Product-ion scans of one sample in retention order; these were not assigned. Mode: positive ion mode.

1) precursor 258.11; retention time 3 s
75.0278(1000); 76.9941(39); 89.9735(45); 92.9164(43); 93.0385(78); 106.0697(35); 113.8745(57); 136.8832(38); 186.1697(53)

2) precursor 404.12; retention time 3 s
149.0468(1000); 150.0466(369); 151.0263(708); 151.0436(144); 152.0272(204); 167.0583(97); 169.0377(177); 360.2422(395); 361.2434(512); 362.2426(218)

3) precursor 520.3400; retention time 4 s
73.0486(82); 74.0981(1000); 75.0278(103); 75.1015(90); 100.1138(363); 102.1300(62); 135.0589(58); 149.0471(217); 203.2014(63); 225.0469(69)

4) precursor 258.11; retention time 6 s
75.0278(1000); 93.0386(101); 113.8746(83); 220.0055(59)

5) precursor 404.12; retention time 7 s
149.0469(1000); 150.0467(255); 151.0261(438); 151.0441(154); 152.0263(172); 167.0579(137); 169.0371(91); 360.2418(366); 361.2432(365); 362.2424(111)

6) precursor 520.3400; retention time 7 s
55.0556(76); 73.0484(179); 74.0982(1000); 75.0276(277); 75.1012(77); 83.0871(172); 100.1137(429); 102.1296(179); 149.0475(296); 151.0436(154)

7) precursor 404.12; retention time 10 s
149.0469(1000); 150.0468(438); 151.0262(645); 151.0442(202); 152.0267(201); 153.0234(67); 167.0581(83); 360.2416(149); 361.2455(304); 362.2424(93)

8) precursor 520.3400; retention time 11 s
73.0485(134); 74.0981(1000); 75.0276(298); 75.1013(91); 83.0871(87); 100.1137(524); 102.1296(259); 149.0474(341); 417.4025(90); 455.4907(121)

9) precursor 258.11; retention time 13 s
66.9972(54); 75.0277(1000); 89.9730(80); 93.0382(112); 96.0404(62); 130.0777(65); 242.8824(71)

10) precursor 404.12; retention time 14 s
149.0468(1000); 150.0472(269); 151.0260(542); 151.0430(227); 152.0264(127); 167.0576(62); 169.0380(48); 360.2402(311); 361.2438(347); 362.2424(112)

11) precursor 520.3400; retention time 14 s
73.0484(54); 74.0981(1000); 75.0277(256); 75.1013(136); 83.0872(143); 100.1137(399); 101.1172(76); 102.1296(72); 149.0473(209); 150.0471(57)

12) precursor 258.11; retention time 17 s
57.0715(116); 75.0278(1000); 85.9205(67); 93.0383(91); 93.8602(58); 113.8726(82); 121.0234(75); 157.1677(72)

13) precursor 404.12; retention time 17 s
149.0468(1000); 150.0463(303); 151.0260(447); 151.0442(144); 152.0265(114); 153.0234(103); 167.0582(130); 360.2406(353); 361.2429(291); 362.2453(53)

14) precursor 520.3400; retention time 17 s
73.0485(124); 74.0981(1000); 75.0277(138); 75.1014(67); 83.0875(113); 100.1138(411); 101.1172(52); 102.1297(119); 149.0469(183); 151.0441(116)

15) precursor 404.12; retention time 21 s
149.0469(1000); 150.0465(274); 151.0261(548); 151.0442(120); 152.0261(126); 167.0580(148); 360.2416(267); 361.2430(307); 362.2422(123); 380.3553(34)

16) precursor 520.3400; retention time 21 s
73.0484(168); 74.0982(1000); 75.0277(203); 75.1012(81); 83.0871(82); 86.0983(67); 100.1140(487); 102.1296(100); 149.0465(96); 151.0437(58)

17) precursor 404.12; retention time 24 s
149.0468(1000); 150.0465(324); 151.0263(619); 151.0444(152); 152.0268(121); 167.0578(67); 169.0370(106); 360.2417(239); 361.2434(371); 362.2430(158)

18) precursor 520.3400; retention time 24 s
73.0485(153); 74.0982(1000); 75.0277(161); 75.1016(81); 83.0871(65); 100.1139(406); 102.1294(178); 149.0468(205); 151.0441(71); 184.0759(174)

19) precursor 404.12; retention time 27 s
149.0468(1000); 150.0468(306); 151.0261(648); 151.0428(188); 152.0255(164); 153.0229(53); 167.0576(111); 360.2411(304); 361.2421(312); 362.2411(130)

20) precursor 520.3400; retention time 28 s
73.0486(83); 74.0981(1000); 75.0278(196); 75.1016(78); 100.1140(409); 102.1296(144); 149.0476(175); 151.0428(48); 184.0761(168); 225.0457(65)

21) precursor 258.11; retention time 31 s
57.0714(80); 75.0278(1000); 81.0547(61); 89.9747(80); 93.0383(71); 113.8733(114)

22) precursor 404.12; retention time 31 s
149.0468(1000); 150.0464(271); 151.0263(387); 151.0441(160); 152.0266(48); 153.0228(52); 167.0574(106); 360.2420(303); 361.2434(309); 362.2424(145)

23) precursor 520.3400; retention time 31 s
73.0485(132); 74.0981(1000); 75.0278(249); 86.0980(148); 100.1138(378); 102.1298(133); 104.1088(162); 149.0471(168); 184.0754(259); 225.0467(137)

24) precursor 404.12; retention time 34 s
149.0469(1000); 150.0475(283); 151.0261(456); 151.0438(109); 152.0263(190); 153.0230(54); 169.0375(60); 360.2415(109); 361.2433(321); 362.2425(92)

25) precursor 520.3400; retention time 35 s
60.0823(97); 73.0483(158); 74.0981(1000); 75.0277(203); 75.1015(74); 86.0982(311); 100.1139(400); 104.1087(491); 149.0469(93); 184.0755(439)

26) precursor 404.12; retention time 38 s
149.0467(1000); 150.0472(389); 151.0258(559); 151.0442(157); 152.0264(179); 167.0577(96); 169.0371(65); 360.2391(307); 361.2431(347); 362.2404(91)

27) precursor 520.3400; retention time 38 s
60.0824(78); 74.0981(1000); 75.0276(191); 75.1014(79); 86.0982(344); 100.1141(424); 104.1089(794); 125.0017(94); 149.0468(194); 184.0758(503)

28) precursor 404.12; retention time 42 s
149.0468(1000); 150.0466(232); 151.0261(508); 151.0429(153); 152.0264(109); 167.0577(93); 169.0366(87); 360.2426(133); 361.2426(216); 362.2419(44)

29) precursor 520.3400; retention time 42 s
74.0981(1000); 75.0277(248); 83.0873(154); 86.0982(169); 100.1140(387); 102.1296(154); 104.1089(283); 149.0472(97); 184.0760(260); 223.0842(86)

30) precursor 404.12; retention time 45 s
149.0466(1000); 150.0463(252); 151.0258(490); 151.0435(168); 152.0260(127); 167.0576(108); 169.0364(80); 360.2397(336); 361.2426(348); 362.2415(115)

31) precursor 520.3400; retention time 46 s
73.0485(127); 74.0982(1000); 75.0278(169); 75.1016(64); 100.1138(257); 102.1297(175); 104.1091(111); 149.0472(174); 151.0445(51); 184.0763(51)

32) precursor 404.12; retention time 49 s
149.0467(1000); 150.0471(235); 151.0261(772); 152.0268(71); 153.0227(60); 167.0572(133); 169.0370(56); 360.2424(238); 361.2450(187); 362.2411(61)

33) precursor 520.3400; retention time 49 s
73.0482(74); 74.0981(1000); 75.0280(175); 75.1015(72); 100.1138(337); 102.1295(99); 149.0471(115); 151.0446(69); 424.7289(67); 455.4905(63)

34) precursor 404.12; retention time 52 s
149.0469(1000); 150.0471(275); 151.0261(589); 151.0446(142); 152.0274(147); 167.0582(101); 169.0373(112); 360.2415(351); 361.2442(331); 362.2420(111)

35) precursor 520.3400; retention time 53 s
73.0485(179); 74.0981(1000); 75.0277(171); 75.1014(90); 83.0871(61); 100.1139(318); 102.1298(170); 149.0475(218); 151.0441(92); 455.4823(63)

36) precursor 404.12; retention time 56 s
149.0467(1000); 150.0470(433); 151.0262(746); 151.0446(226); 152.0269(124); 167.0578(208); 169.0377(75); 360.2411(378); 361.2428(449); 362.2410(88)

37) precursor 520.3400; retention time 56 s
72.8808(71); 73.0485(110); 74.0982(1000); 75.0277(212); 75.1014(94); 83.0874(79); 100.1139(210); 101.1170(76); 102.1297(129); 149.0473(112)

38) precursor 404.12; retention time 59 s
142.0510(42); 149.0469(1000); 150.0467(370); 151.0261(713); 152.0263(190); 153.0233(76); 167.0578(98); 360.2403(417); 361.2434(348); 362.2413(189)

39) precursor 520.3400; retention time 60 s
73.0484(87); 74.0981(1000); 75.0277(260); 75.1015(160); 100.1140(327); 101.1174(57); 102.1296(199); 149.0469(102); 150.0463(57); 151.0434(74)

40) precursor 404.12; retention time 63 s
149.0467(1000); 150.0467(266); 151.0261(555); 151.0443(122); 152.0271(138); 167.0579(100); 169.0372(86); 360.2418(233); 361.2418(234); 362.2431(81)

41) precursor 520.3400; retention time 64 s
73.0485(63); 74.0981(1000); 75.0277(269); 100.1137(351); 101.1173(76); 102.1298(72); 149.0471(236); 151.0435(89); 455.4987(75); 477.3385(55)

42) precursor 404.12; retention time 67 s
149.0469(1000); 150.0471(333); 151.0264(590); 151.0437(190); 152.0265(193); 153.0230(81); 167.0576(78); 360.2424(327); 361.2438(354); 362.2395(134)

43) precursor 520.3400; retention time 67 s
73.0484(237); 74.0982(1000); 75.0275(217); 75.1015(94); 100.1138(361); 101.1174(67); 102.1296(68); 149.0466(232); 151.0447(64); 455.4883(57)

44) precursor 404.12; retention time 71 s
149.0468(1000); 150.0468(316); 151.0262(427); 151.0432(171); 152.0258(151); 153.0229(43); 167.0579(112); 360.2409(219); 361.2420(257); 362.2428(160)

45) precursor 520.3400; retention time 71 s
73.0484(107); 74.0981(1000); 75.0277(261); 75.1015(71); 100.1139(260); 102.1295(65); 103.0347(68); 149.0466(164); 151.0437(96); 352.0410(66)

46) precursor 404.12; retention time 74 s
149.0467(1000); 150.0461(250); 151.0259(437); 151.0439(127); 152.0262(115); 167.0574(113); 169.0361(60); 360.2430(233); 361.2426(296); 362.2411(57)

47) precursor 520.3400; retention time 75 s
73.0484(97); 74.0981(1000); 75.0276(255); 75.1014(89); 81.1083(51); 100.1138(119); 102.1296(81); 113.8760(69); 149.0469(227); 455.5052(70)

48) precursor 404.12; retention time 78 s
149.0469(1000); 150.0474(260); 151.0257(430); 151.0434(192); 152.0260(80); 167.0578(84); 169.0368(69); 360.2420(406); 361.2441(390); 362.2411(114)

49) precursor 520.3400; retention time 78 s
72.8814(68); 73.0484(268); 74.0981(1000); 75.0278(450); 75.0454(70); 102.1288(65); 113.8748(79); 149.0470(233); 151.0432(90); 225.0452(72)

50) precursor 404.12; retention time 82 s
149.0468(1000); 150.0469(281); 151.0260(482); 151.0441(190); 152.0262(149); 167.0579(117); 169.0373(62); 360.2422(340); 361.2426(389); 362.2409(211)

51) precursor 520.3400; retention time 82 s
73.0485(122); 74.0981(1000); 75.0277(255); 75.1014(91); 102.1291(80); 149.0468(253); 150.0472(67); 151.0433(64); 225.0466(107); 319.2606(66)

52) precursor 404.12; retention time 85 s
149.0468(1000); 150.0466(274); 151.0261(517); 151.0442(142); 152.0266(141); 167.0576(52); 169.0375(83); 360.2415(342); 361.2435(282); 362.2424(135)

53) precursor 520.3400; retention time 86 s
73.0484(153); 74.0980(1000); 75.0277(422); 89.9732(89); 113.8745(87); 131.1456(79); 149.0471(404); 150.0483(81); 223.0866(80); 455.4955(130)

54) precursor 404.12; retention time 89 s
149.0468(1000); 150.0470(353); 151.0260(540); 151.0435(198); 152.0252(152); 153.0230(56); 167.0577(52); 169.0370(51); 360.2408(289); 361.2428(333)

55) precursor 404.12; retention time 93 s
149.0467(1000); 150.0470(319); 151.0262(378); 151.0439(163); 152.0265(73); 167.0579(68); 259.7137(36); 360.2404(232); 361.2436(382); 362.2392(65)

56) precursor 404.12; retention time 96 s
149.0468(1000); 150.0466(249); 151.0262(554); 151.0440(210); 152.0264(198); 153.0239(66); 167.0580(132); 169.0373(76); 360.2413(141); 361.2425(270)

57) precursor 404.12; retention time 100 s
149.0468(1000); 150.0466(235); 151.0262(398); 151.0439(66); 152.0260(132); 167.0585(132); 169.0369(35); 360.2402(217); 361.2411(210); 362.2425(64)

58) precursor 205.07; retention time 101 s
60.0825(139); 85.0302(1000); 86.0335(79); 145.0514(35)

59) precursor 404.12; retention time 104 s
149.0468(1000); 150.0469(284); 151.0261(474); 151.0441(143); 152.0265(114); 167.0578(108); 169.0369(53); 360.2414(234); 361.2419(314); 362.2410(58)

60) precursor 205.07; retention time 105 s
60.0824(164); 85.0302(1000); 86.0335(60)

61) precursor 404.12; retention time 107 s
149.0469(1000); 150.0472(255); 151.0262(552); 151.0442(147); 152.0262(71); 153.0229(53); 167.0576(64); 360.2411(336); 361.2448(302); 362.2430(147)

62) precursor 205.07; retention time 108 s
60.0824(182); 85.0301(1000)

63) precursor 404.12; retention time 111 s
149.0468(1000); 150.0468(307); 151.0260(433); 151.0433(208); 152.0254(136); 153.0225(59); 167.0577(141); 360.2404(350); 361.2431(459); 362.2407(161)

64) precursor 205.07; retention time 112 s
60.0825(140); 85.0302(1000); 86.0336(64)

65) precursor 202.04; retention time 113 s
58.0666(117); 70.0668(1000); 71.0621(152); 85.0154(473); 88.0888(153); 103.0256(352); 116.0723(262); 129.0417(241); 158.1312(100); 175.0840(436)

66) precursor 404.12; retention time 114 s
149.0468(1000); 150.0466(305); 151.0260(483); 151.0434(210); 152.0266(166); 153.0224(111); 167.0579(64); 360.2407(234); 361.2425(448); 362.2386(68)

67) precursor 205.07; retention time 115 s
57.0348(39); 60.0822(182); 72.8801(39); 85.0302(1000); 86.0336(33); 89.9779(38); 149.9036(38); 196.9838(44)

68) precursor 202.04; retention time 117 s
70.0668(1000); 71.0620(178); 85.0152(392); 86.0981(218); 88.0886(280); 108.0464(184); 116.0725(276); 129.0417(196); 158.1312(249); 175.0838(229)

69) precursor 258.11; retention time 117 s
56.9664(269); 70.0668(1000); 75.0278(369); 84.0827(86); 110.0730(249); 113.8753(78); 116.0727(84); 126.0684(152); 149.0466(458); 187.1104(133)

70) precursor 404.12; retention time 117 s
149.0468(1000); 150.0457(319); 151.0260(617); 151.0439(150); 152.0275(59); 153.0230(53); 169.0370(67); 360.2417(248); 361.2438(308); 362.2431(89)

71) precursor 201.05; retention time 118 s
58.0666(99); 60.0824(68); 70.0668(1000); 80.0512(91); 84.0823(143); 95.0617(194); 96.0657(84); 108.0463(904); 113.8707(57); 156.0816(56)

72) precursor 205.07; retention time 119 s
60.0823(137); 72.8793(35); 85.0301(1000); 176.1969(30)

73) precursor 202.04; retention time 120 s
70.0668(1000); 72.0824(181); 80.0511(144); 84.0825(159); 85.0152(218); 86.0981(397); 88.0887(248); 108.0461(511); 116.0727(228); 158.1312(163)

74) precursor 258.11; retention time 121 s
56.9663(89); 70.0668(1000); 75.0276(169); 84.0462(53); 110.0732(95); 116.0725(98); 126.0681(84); 141.1036(49); 149.0468(367); 187.1089(272)

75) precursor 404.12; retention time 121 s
149.0468(1000); 150.0474(403); 151.0258(510); 151.0443(216); 152.0265(160); 153.0238(145); 184.0963(34); 360.2426(428); 361.2440(350); 362.2404(69)

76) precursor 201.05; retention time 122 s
60.0824(63); 70.0668(790); 80.0512(209); 84.0459(57); 84.0825(207); 93.0594(49); 95.0619(198); 96.0655(57); 108.0463(1000); 141.0501(115)

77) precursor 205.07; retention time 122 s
60.0822(158); 72.8801(35); 85.0301(1000); 89.9753(47); 198.2130(43)

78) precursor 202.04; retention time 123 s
70.0668(1000); 72.0825(193); 84.0824(108); 85.0153(215); 86.0981(526); 88.0887(164); 103.0259(131); 108.0462(350); 116.0724(173); 175.0837(146)

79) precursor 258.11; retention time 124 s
56.9665(199); 70.0669(1000); 75.0279(247); 84.0826(113); 110.0734(187); 116.0727(190); 126.0681(178); 141.1043(106); 149.0470(399); 187.1099(223)

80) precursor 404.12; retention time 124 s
113.8754(82); 149.0468(1000); 150.0477(368); 151.0258(591); 151.0441(110); 152.0261(224); 153.0231(83); 360.2430(417); 361.2442(453); 362.2415(123)

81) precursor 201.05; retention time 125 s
58.0667(128); 60.0825(57); 70.0669(1000); 80.0512(179); 84.0461(114); 84.0826(208); 95.0621(190); 96.0654(52); 108.0462(771); 141.0503(68)

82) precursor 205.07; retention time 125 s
60.0822(164); 70.0799(32); 85.0301(1000); 86.0332(48)

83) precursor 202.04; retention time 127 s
58.0666(145); 70.0668(1000); 72.0824(169); 84.0824(147); 85.0152(359); 86.0981(550); 103.0257(179); 108.0462(377); 116.0727(203); 175.0835(237)

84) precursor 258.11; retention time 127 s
56.9664(380); 70.0667(1000); 75.0277(239); 84.0824(192); 84.9613(383); 110.0729(258); 116.0725(237); 126.0681(181); 149.0468(772); 187.1101(263)

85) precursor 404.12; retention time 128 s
149.0467(1000); 150.0464(317); 151.0261(370); 151.0444(169); 152.0261(78); 167.0578(84); 324.7475(41); 360.2419(366); 361.2431(306); 362.2430(182)

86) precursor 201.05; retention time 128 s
58.0666(185); 70.0667(1000); 80.0510(151); 84.0463(162); 84.0826(240); 84.9614(156); 95.0622(148); 108.0462(882); 141.0498(108); 145.0367(165)

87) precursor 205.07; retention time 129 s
60.0823(145); 85.0301(1000); 113.8774(32)

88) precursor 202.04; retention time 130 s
58.0667(170); 70.0668(1000); 72.0823(163); 84.9615(214); 85.0152(359); 86.0982(728); 103.0258(192); 108.0463(291); 116.0725(248); 175.0835(354)

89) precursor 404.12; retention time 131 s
72.8789(54); 149.0468(1000); 150.0463(313); 151.0259(362); 151.0443(156); 167.0581(59); 291.7276(47); 360.2404(425); 361.2443(469); 362.2401(89)

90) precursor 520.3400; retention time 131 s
73.0487(117); 74.0981(357); 75.0278(1000); 85.0302(260); 86.0984(93); 104.1087(697); 117.0751(109); 149.0469(928); 151.0268(240); 360.2430(209)

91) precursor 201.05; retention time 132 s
56.9663(341); 58.0667(340); 70.0668(1000); 84.0459(241); 84.0826(305); 86.0981(295); 98.9772(835); 108.0462(931); 158.9986(258); 184.0759(266)

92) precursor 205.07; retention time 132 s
60.0823(124); 85.0302(1000); 86.0335(55); 149.0260(36); 205.0705(35)

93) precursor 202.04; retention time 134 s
56.9664(293); 69.0351(257); 70.0667(689); 85.0152(214); 85.0301(174); 86.0981(698); 98.9771(1000); 104.1087(253); 108.0462(205); 132.1038(220)

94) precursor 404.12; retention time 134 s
89.9742(100); 149.0468(1000); 150.0481(133); 151.0259(478); 152.0264(119); 167.0569(106); 260.8951(77); 360.2425(315); 361.2437(367); 387.0168(78)

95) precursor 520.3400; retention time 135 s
70.0668(193); 75.0277(200); 84.0461(66); 84.0826(128); 86.0983(220); 98.9772(67); 104.1089(1000); 149.0474(195); 258.1132(150); 455.4854(53)

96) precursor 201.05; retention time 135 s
56.9663(114); 69.0351(480); 73.0299(109); 85.0302(321); 98.9771(1000); 108.0459(100); 110.9774(99); 158.9987(155); 161.9679(79); 173.8590(78)

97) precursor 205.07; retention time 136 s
64.9784(60); 72.8813(80); 85.0301(1000); 86.0335(65); 89.9773(51); 113.8784(68); 127.8500(51); 139.8576(55); 205.0703(482)

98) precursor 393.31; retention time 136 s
70.0666(314); 72.0823(274); 84.0461(246); 84.0823(244); 98.9769(558); 104.1086(1000); 120.0828(226); 136.9329(282); 149.0467(199); 154.9439(297)

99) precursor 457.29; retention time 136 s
60.0824(64); 70.0667(250); 84.0462(57); 84.0826(125); 85.0299(70); 86.0983(160); 98.9771(55); 104.1087(1000); 113.8775(47); 125.0017(51)

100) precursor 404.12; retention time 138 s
149.0466(1000); 150.0467(340); 151.0256(340); 151.0432(183); 152.0263(63); 167.0571(58); 222.0233(106); 360.2390(261); 361.2425(320); 362.2427(120)

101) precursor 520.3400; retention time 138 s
70.0668(179); 73.0483(103); 84.0460(214); 84.0824(86); 85.0303(73); 86.0981(185); 104.1087(1000); 148.0618(69); 149.0466(85); 258.1137(91)

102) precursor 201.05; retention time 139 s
56.9662(101); 69.0352(447); 85.0300(390); 97.0301(115); 98.9772(1000); 104.1088(108); 110.9772(234); 113.8738(85); 156.9850(93); 158.9980(142)

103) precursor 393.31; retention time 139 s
84.0461(196); 85.0303(288); 86.0981(193); 98.9772(331); 104.1088(1000); 136.9326(395); 154.9441(227); 184.0666(256); 210.9709(191); 319.0138(228)

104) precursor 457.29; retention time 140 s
60.0822(83); 70.0668(428); 72.0825(49); 75.0279(63); 84.0823(141); 86.0980(271); 104.1088(1000); 116.0725(155); 184.0667(250); 258.1134(66)

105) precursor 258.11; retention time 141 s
60.0822(101); 86.0983(170); 104.1088(1000); 125.0017(166); 184.0760(30); 258.1139(167)

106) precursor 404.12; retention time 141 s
149.0468(1000); 150.0465(325); 151.0260(479); 151.0429(206); 152.0265(169); 153.0237(54); 167.0574(51); 222.0218(100); 360.2402(197); 361.2423(239)

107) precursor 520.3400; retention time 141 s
72.0825(98); 84.0464(97); 85.0303(91); 86.0983(153); 104.1089(1000); 267.8099(88); 275.7621(78); 332.9646(84); 442.1338(88); 455.4886(112)

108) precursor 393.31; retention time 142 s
70.0667(207); 85.0300(228); 86.0982(100); 98.9770(298); 104.1087(1000); 120.0826(178); 136.9327(349); 154.9437(231); 184.0665(105); 210.9701(106)

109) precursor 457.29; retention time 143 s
58.0666(66); 60.0823(75); 70.0668(537); 84.0824(63); 86.0980(209); 104.1088(1000); 116.0726(185); 184.0656(282); 184.0925(84); 274.1084(85)

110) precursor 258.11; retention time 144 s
60.0826(111); 86.0983(229); 98.9861(35); 104.1088(1000); 105.1124(34); 125.0017(205); 184.0764(68); 258.1127(156)

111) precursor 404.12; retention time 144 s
149.0469(1000); 150.0471(277); 151.0263(540); 151.0434(190); 152.0266(129); 153.0229(127); 222.0224(311); 360.2404(241); 361.2430(347); 362.2413(153)

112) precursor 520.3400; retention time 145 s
70.0667(338); 72.0825(96); 73.0484(120); 86.0979(83); 104.1088(1000); 113.8766(91); 149.0469(114); 184.0661(175); 455.5067(106); 478.0645(95)

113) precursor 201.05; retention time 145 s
56.9663(124); 61.0298(118); 69.0351(1000); 83.0510(125); 85.0300(261); 98.9770(765); 104.1088(561); 129.0564(97); 158.9992(96); 184.0655(471)

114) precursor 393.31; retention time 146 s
70.0668(350); 72.0824(203); 86.0983(328); 98.9772(111); 104.1089(1000); 116.0725(109); 120.0829(324); 136.9335(229); 154.9438(96); 184.0665(205)

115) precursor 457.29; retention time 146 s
60.0823(62); 70.0669(528); 72.0822(134); 84.0461(125); 84.0824(65); 86.0981(301); 104.1089(1000); 116.0725(146); 184.0662(299); 184.0928(166)

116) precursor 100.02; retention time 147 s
53.0401(115); 55.0558(601); 56.9664(103); 59.0506(91); 69.0351(1000); 71.0507(136); 81.0717(296); 83.0508(312); 83.0871(413); 89.9775(84)

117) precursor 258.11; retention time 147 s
60.0824(95); 86.0981(174); 104.1087(1000); 125.0017(193); 184.0761(68); 258.1124(171)

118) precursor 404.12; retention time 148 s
113.8781(75); 149.0468(1000); 150.0475(290); 151.0260(447); 151.0443(215); 152.0262(188); 167.0581(99); 222.0225(190); 360.2410(382); 361.2434(416)

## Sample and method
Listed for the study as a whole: Bacteria, Fungi
Instrument: Q Exactive Plus
Preparation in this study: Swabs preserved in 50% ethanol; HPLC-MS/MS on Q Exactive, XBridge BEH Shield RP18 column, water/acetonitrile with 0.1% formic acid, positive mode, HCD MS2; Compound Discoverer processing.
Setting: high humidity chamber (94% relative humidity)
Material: building material coupon swab
Dataset: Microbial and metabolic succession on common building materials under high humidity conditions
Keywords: metabolomics, built environment
MassIVE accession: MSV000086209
